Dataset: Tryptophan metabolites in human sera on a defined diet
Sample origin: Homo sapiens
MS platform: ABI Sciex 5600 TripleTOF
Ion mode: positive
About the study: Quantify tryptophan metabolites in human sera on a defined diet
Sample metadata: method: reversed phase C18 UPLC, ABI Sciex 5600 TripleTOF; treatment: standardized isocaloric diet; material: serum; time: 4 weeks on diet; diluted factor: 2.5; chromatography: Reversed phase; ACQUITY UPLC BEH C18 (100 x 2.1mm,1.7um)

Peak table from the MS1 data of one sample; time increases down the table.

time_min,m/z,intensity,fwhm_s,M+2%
9.05,55.011,2.8e2,23,-
9.05,85.071,2.1e2,14,-
9.05,123.109,6.2e1,32,-
9.05,79.004,4.7e1,28,-
9.09,147.130,7.1e2,11,-
9.09,89.946,6.1e2,21,-
9.09,341.131,4.6e2,14,-
9.09,297.202,4.5e2,9,-
9.09,397.325,4.5e2,9,-
9.09,419.310,3.7e2,18,-
9.09,391.327,3.6e2,23,-
9.09,305.193,3.5e2,9,-
9.09,251.153,3.4e2,23,-
9.09,383.338,3.2e2,18,-
9.09,130.061,3.1e2,28,-
9.09,279.150,2.9e2,14,-
9.09,95.093,2.7e2,14,-
9.09,271.182,2.7e2,14,-
9.09,339.303,2.3e2,37,-
9.09,156.980,2.3e2,44,-
9.09,123.126,2.2e2,11,-
9.09,237.136,2.2e2,23,-
9.09,235.194,2.2e2,23,-
9.09,257.162,2.1e2,11,-
9.09,117.969,2.0e2,18,-
9.09,203.072,1.9e2,14,-
9.09,122.975,1.8e2,11,-
9.09,81.075,1.7e2,16,-
9.09,105.078,1.6e2,16,-
9.09,130.097,1.6e2,23,-
9.09,226.203,1.5e2,16,-
9.09,367.340,1.4e2,14,-
9.09,137.144,1.4e2,14,-
9.09,125.978,1.3e2,16,-
9.09,104.017,1.1e2,53,-
9.09,270.308,1.0e2,23,-
9.09,102.021,1.0e2,21,-
9.09,308.248,9.8e1,16,-
9.09,239.262,9.6e1,28,-
9.09,120.093,9.5e1,18,-
